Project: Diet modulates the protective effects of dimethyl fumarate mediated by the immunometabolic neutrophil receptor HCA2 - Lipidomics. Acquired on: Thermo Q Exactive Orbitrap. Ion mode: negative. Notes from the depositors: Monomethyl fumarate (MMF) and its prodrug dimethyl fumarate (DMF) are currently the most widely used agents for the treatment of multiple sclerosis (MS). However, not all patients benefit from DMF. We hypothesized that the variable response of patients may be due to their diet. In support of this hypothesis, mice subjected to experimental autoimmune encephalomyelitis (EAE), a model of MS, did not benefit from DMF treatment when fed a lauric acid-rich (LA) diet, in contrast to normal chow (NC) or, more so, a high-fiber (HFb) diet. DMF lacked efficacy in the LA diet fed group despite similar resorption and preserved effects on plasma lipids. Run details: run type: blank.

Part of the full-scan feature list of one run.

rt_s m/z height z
1608 997.323 1.9e4 -
1608 702.105 1.8e4 -
1608 634.117 1.5e4 -
1610 836.887 2.7e4 -
1610 944.660 2.7e4 -
1610 965.823 1.9e4 -
1610 460.330 1.4e4 -
1611 1364.790 2.7e4 -
1611 1174.790 2.5e4 -
1611 1107.805 2.0e4 -
1611 935.798 1.9e4 -
1611 834.908 1.7e4 -
1613 662.418 2.8e4 -
1613 640.334 2.5e4 -
1613 868.357 2.3e4 -
1613 1367.761 2.1e4 -
1613 672.907 1.8e4 -
1614 1432.777 2.2e4 -
1614 1286.770 2.2e4 -
1614 1337.759 2.1e4 -
1614 696.877 1.8e4 -
1614 919.810 1.7e4 -
1615 1106.801 2.8e4 -
1615 855.836 2.5e4 -
1615 1046.748 2.4e4 -
1615 1025.803 2.2e4 -
1615 1112.821 2.2e4 -
1615 1180.807 2.2e4 -
1615 1038.328 2.0e4 -
1615 729.512 1.9e4 -
1615 695.402 1.9e4 -
1617 872.616 2.7e4 -
1617 908.779 2.7e4 -
1617 808.881 2.4e4 -
1617 750.462 2.2e4 -
1617 502.846 2.2e4 -
1618 1055.784 2.7e4 -
1618 707.846 1.8e4 -
1619 1362.177 2.2e4 -
1619 1473.735 1.7e4 -
